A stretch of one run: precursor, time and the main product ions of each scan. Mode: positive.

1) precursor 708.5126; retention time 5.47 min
327.0877 = 11, 328.0853 = 4, 383.1393 = 26, 384.1479 = 8, 439.2026 = 45, 440.2055 = 22, 495.2657 = 100, 496.2726 = 35, 497.2611 = 5, 506.6660 = 3, 551.3279 = 59, 552.3318 = 20, 553.3378 = 6, 586.9870 = 4, 604.2394 = 3, 607.3901 = 35, 608.3926 = 17, 663.4509 = 15, 664.4540 = 7, 705.5284 = 13, 706.1584 = 6, 706.5123 = 23

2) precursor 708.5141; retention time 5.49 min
327.0772 = 29, 328.0984 = 8, 383.1412 = 39, 384.1424 = 12, 439.2020 = 43, 440.2089 = 18, 441.2077 = 8, 478.8494 = 5, 495.2684 = 100, 496.2694 = 47, 497.2680 = 5, 551.3298 = 61, 552.3313 = 40, 553.3376 = 10, 607.3944 = 31, 608.3943 = 14, 648.0986 = 6, 663.4535 = 8, 664.4587 = 8, 705.5265 = 13, 705.7281 = 6, 706.5178 = 8

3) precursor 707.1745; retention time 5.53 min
225.0466 = 2, 282.0531 = 3, 283.0469 = 3, 299.0660 = 4, 327.0775 = 4, 355.0671 = 3, 356.0685 = 3, 357.0730 = 4, 361.0287 = 5, 383.1391 = 6, 439.2026 = 17, 440.2010 = 4, 441.2076 = 2, 495.2704 = 22, 496.2674 = 6, 551.3358 = 11, 552.3315 = 4, 607.4036 = 7, 703.5106 = 8, 704.5072 = 2, 705.5192 = 5, 707.1732 = 100

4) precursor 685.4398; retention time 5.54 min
270.9796 = 2, 285.0185 = 2, 285.9878 = 3, 303.1558 = 2, 343.0172 = 2, 355.0688 = 1, 356.0544 = 2, 357.0617 = 1, 359.0437 = 2, 485.3717 = 1, 497.2829 = 1, 520.2579 = 1, 575.7057 = 2, 579.4284 = 2, 604.3021 = 2, 627.5568 = 1, 649.4137 = 3, 650.6976 = 2, 666.8953 = 2, 681.4990 = 2, 683.5457 = 3, 685.4423 = 100

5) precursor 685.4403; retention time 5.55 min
281.0612 = 1, 288.9708 = 1, 359.0316 = 1, 361.0273 = 1, 365.2668 = 1, 419.2199 = 1, 438.7839 = 1, 450.6536 = 1, 482.2170 = 2, 488.8327 = 1, 513.3564 = 1, 516.3686 = 1, 555.8888 = 2, 615.7955 = 1, 629.2507 = 1, 663.2786 = 2, 673.5790 = 1, 681.2607 = 1, 682.5197 = 3, 683.4390 = 5, 683.5526 = 2, 685.4402 = 100

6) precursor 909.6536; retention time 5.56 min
247.1221 = 1, 251.0210 = 4, 253.0238 = 1, 267.0069 = 1, 283.0417 = 1, 291.1965 = 1, 465.1806 = 1, 526.2656 = 1, 559.3810 = 1, 591.1798 = 1, 635.2453 = 1, 685.4334 = 1, 703.5184 = 1, 750.2242 = 1, 751.2547 = 1, 758.5055 = 2, 800.1611 = 1, 801.8570 = 1, 821.5941 = 1, 854.0525 = 1, 906.1208 = 2, 909.6550 = 100

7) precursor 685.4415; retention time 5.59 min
315.1096 = 1, 391.2231 = 1, 393.7742 = 1, 421.2960 = 1, 439.9998 = 1, 458.2908 = 1, 463.2852 = 1, 487.9452 = 1, 506.1783 = 1, 515.3551 = 1, 557.3175 = 1, 591.8619 = 1, 598.3465 = 2, 602.4231 = 2, 604.4431 = 1, 617.0775 = 1, 643.5788 = 2, 663.7055 = 1, 682.3158 = 1, 683.4343 = 4, 683.5828 = 2, 685.4440 = 100

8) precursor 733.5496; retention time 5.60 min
383.1538 = 1, 495.2649 = 1, 551.3395 = 1, 607.3940 = 1, 608.3989 = 1, 729.4921 = 1, 731.5252 = 1, 733.5475 = 100

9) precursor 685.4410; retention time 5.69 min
685.4408 = 100

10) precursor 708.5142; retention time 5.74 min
327.0787 = 13, 328.0815 = 4, 383.1407 = 28, 384.1476 = 7, 439.2039 = 46, 440.2059 = 18, 495.2660 = 100, 496.2697 = 28, 497.2699 = 5, 551.3293 = 51, 552.3341 = 20, 607.3900 = 31, 608.3951 = 18, 609.4008 = 5, 663.4545 = 8, 664.4542 = 5

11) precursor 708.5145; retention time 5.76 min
327.0789 = 11, 363.1764 = 4, 383.1422 = 23, 384.1483 = 3, 439.2047 = 42, 440.2117 = 10, 441.2111 = 3, 495.2680 = 100, 496.2686 = 26, 497.2796 = 3, 551.3281 = 49, 552.3334 = 14, 553.3475 = 4, 607.3920 = 23, 608.3979 = 14, 663.4557 = 6, 705.4994 = 4

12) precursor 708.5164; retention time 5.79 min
327.0835 = 8, 383.1405 = 28, 384.1492 = 6, 439.2043 = 51, 440.2065 = 20, 441.2102 = 5, 495.2663 = 100, 496.2704 = 23, 497.2794 = 4, 551.3311 = 48, 552.3370 = 22, 553.3339 = 4, 607.3944 = 33, 608.3972 = 18, 609.3897 = 5, 663.4556 = 12

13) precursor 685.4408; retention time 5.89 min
225.0518 = 1, 276.0398 = 1, 285.0185 = 1, 327.0682 = 1, 350.1969 = 1, 419.2793 = 1, 432.9283 = 1, 497.2829 = 1, 511.0662 = 1, 514.3716 = 1, 575.6446 = 1, 600.2972 = 1, 601.4222 = 1, 637.4483 = 1, 641.4460 = 1, 641.9578 = 1, 659.0661 = 1, 671.0667 = 1, 681.5675 = 2, 682.5448 = 1, 683.4371 = 4, 685.4381 = 100

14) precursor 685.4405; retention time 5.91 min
270.0151 = 1, 327.0913 = 1, 334.2315 = 1, 353.4012 = 1, 458.1953 = 1, 471.3465 = 1, 498.3069 = 1, 533.3229 = 1, 540.0421 = 1, 550.2521 = 1, 611.3428 = 1, 626.0407 = 1, 628.4994 = 1, 640.4454 = 1, 647.4983 = 1, 680.5953 = 1, 681.9872 = 1, 682.5741 = 2, 683.4316 = 3, 683.5760 = 2, 683.7114 = 1, 685.4391 = 100

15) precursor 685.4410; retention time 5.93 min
257.1318 = 1, 267.0069 = 1, 271.0216 = 1, 373.2902 = 1, 423.2084 = 1, 502.6135 = 1, 513.3456 = 1, 553.3517 = 1, 576.5013 = 1, 597.3178 = 1, 619.1060 = 1, 625.8174 = 1, 631.5234 = 1, 640.9456 = 1, 641.9788 = 1, 667.6033 = 1, 672.8016 = 1, 681.7932 = 1, 682.5825 = 1, 683.0513 = 1, 683.4581 = 2, 685.4382 = 100

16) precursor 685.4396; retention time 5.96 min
288.9275 = 1, 337.7485 = 1, 350.2208 = 1, 385.1696 = 1, 387.0860 = 1, 399.8311 = 1, 429.2622 = 1, 456.5593 = 1, 463.3127 = 1, 495.2754 = 1, 499.2750 = 1, 574.1315 = 1, 592.5756 = 1, 597.3178 = 1, 600.0161 = 1, 601.5317 = 1, 606.4508 = 1, 682.4841 = 1, 682.5867 = 1, 683.4266 = 3, 683.6041 = 1, 685.4384 = 100

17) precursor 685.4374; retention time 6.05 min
271.1056 = 1, 300.1292 = 1, 310.2739 = 1, 325.0999 = 1, 384.1569 = 1, 480.4409 = 1, 517.3541 = 1, 584.8730 = 1, 618.5193 = 1, 658.7716 = 1, 681.5756 = 1, 681.7054 = 1, 682.7014 = 1, 683.1260 = 1, 683.4956 = 1, 683.7204 = 1, 685.4390 = 100

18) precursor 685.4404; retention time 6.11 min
213.1362 = 1, 441.2041 = 1, 450.4101 = 1, 496.2741 = 1, 536.5961 = 1, 553.3367 = 1, 579.2750 = 1, 585.4744 = 1, 597.3334 = 1, 601.4379 = 1, 659.0989 = 2, 665.5649 = 1, 667.5540 = 1, 682.5091 = 1, 682.7856 = 1, 682.9089 = 1, 683.4637 = 2, 685.4382 = 100

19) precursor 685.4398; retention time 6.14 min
253.0493 = 1, 325.0769 = 1, 363.3809 = 1, 393.0409 = 1, 503.2997 = 1, 574.4981 = 1, 605.0702 = 1, 605.4983 = 1, 611.3900 = 1, 627.3812 = 1, 629.5066 = 1, 647.3642 = 6, 648.3700 = 2, 654.3615 = 1, 660.9986 = 1, 681.4271 = 1, 682.4434 = 1, 683.4567 = 1, 683.5659 = 1, 683.7040 = 1, 685.4374 = 100

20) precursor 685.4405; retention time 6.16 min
313.2227 = 2, 359.0437 = 1, 368.8941 = 1, 418.9964 = 1, 421.0213 = 1, 439.1979 = 1, 460.9968 = 1, 497.2971 = 1, 513.2445 = 1, 517.2961 = 1, 544.2426 = 1, 552.3176 = 1, 585.4127 = 1, 602.5327 = 1, 629.4106 = 1, 645.4075 = 1, 647.3639 = 1, 655.3892 = 1, 658.8534 = 1, 682.5668 = 1, 683.4410 = 1, 685.4399 = 100

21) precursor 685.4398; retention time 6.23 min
217.1002 = 1, 313.2227 = 1, 342.0144 = 1, 356.2951 = 1, 398.3666 = 1, 418.8528 = 1, 420.2499 = 1, 518.3986 = 1, 561.4031 = 1, 583.3632 = 2, 597.3334 = 1, 600.5435 = 1, 602.5640 = 1, 606.5252 = 1, 621.1538 = 1, 647.3692 = 1, 652.2433 = 1, 669.0700 = 1, 670.3898 = 1, 682.5424 = 1, 683.4436 = 2, 685.4382 = 100

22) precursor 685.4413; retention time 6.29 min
346.0580 = 1, 348.2195 = 1, 383.1705 = 1, 405.6773 = 1, 421.1259 = 1, 435.2260 = 1, 552.3325 = 1, 557.4830 = 1, 587.3329 = 1, 597.3490 = 1, 604.5372 = 1, 606.4037 = 1, 681.6235 = 1, 682.0751 = 1, 682.6663 = 1, 683.4329 = 2, 683.8087 = 1, 685.4403 = 100

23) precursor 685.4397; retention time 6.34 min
404.2022 = 1, 437.3430 = 2, 518.3695 = 1, 554.9724 = 1, 578.2629 = 2, 597.3490 = 1, 600.4534 = 1, 603.4249 = 1, 603.5345 = 1, 627.6686 = 1, 643.4009 = 1, 669.0700 = 1, 670.4228 = 1, 678.3189 = 1, 682.4109 = 1, 683.4363 = 2, 683.5526 = 1, 685.4399 = 100

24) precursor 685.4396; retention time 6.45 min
239.0819 = 1, 315.2001 = 1, 329.0657 = 1, 353.3293 = 1, 385.2571 = 1, 411.1653 = 1, 451.8859 = 1, 465.2769 = 1, 582.4398 = 1, 595.5275 = 1, 601.5161 = 1, 606.2311 = 1, 611.9576 = 1, 672.6363 = 1, 683.1938 = 1, 683.4230 = 1, 685.4398 = 100

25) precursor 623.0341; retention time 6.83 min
245.9403 = 15, 267.9456 = 16, 269.9391 = 11, 274.9395 = 12, 287.9488 = 15, 289.9497 = 14, 309.9543 = 12, 311.9504 = 14, 329.9625 = 12, 331.9567 = 29, 351.9600 = 18, 373.9706 = 11, 391.9754 = 13, 393.9709 = 25, 413.9781 = 21, 415.9742 = 13, 455.9893 = 21, 475.9931 = 32, 477.9900 = 37, 540.0059 = 100, 558.0189 = 48, 623.0345 = 63

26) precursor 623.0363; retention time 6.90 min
227.9285 = 10, 245.9422 = 10, 267.9437 = 18, 269.9428 = 11, 287.9510 = 10, 289.9448 = 16, 290.9305 = 11, 309.9555 = 9, 329.9604 = 12, 331.9557 = 18, 349.9673 = 10, 351.9615 = 16, 393.9705 = 30, 413.9776 = 18, 415.9717 = 13, 455.9895 = 26, 475.9925 = 30, 477.9929 = 33, 540.0048 = 100, 541.0135 = 10, 558.0176 = 40, 623.0327 = 69

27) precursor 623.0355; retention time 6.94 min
227.9280 = 10, 245.9414 = 13, 267.9454 = 16, 269.9393 = 20, 274.9360 = 11, 287.9518 = 11, 289.9475 = 22, 290.9324 = 12, 311.9546 = 11, 331.9561 = 28, 351.9603 = 17, 373.9678 = 12, 393.9715 = 32, 413.9801 = 17, 415.9752 = 17, 455.9883 = 24, 475.9926 = 32, 477.9904 = 40, 540.0067 = 100, 541.0102 = 11, 558.0168 = 34, 623.0336 = 73

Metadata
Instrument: microQTOF
Run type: standard
Method: microQTOF
Material: Puwainaphycin D
Title: Freshwater Cyanobacteria Standards University of Hawaii at Manoa
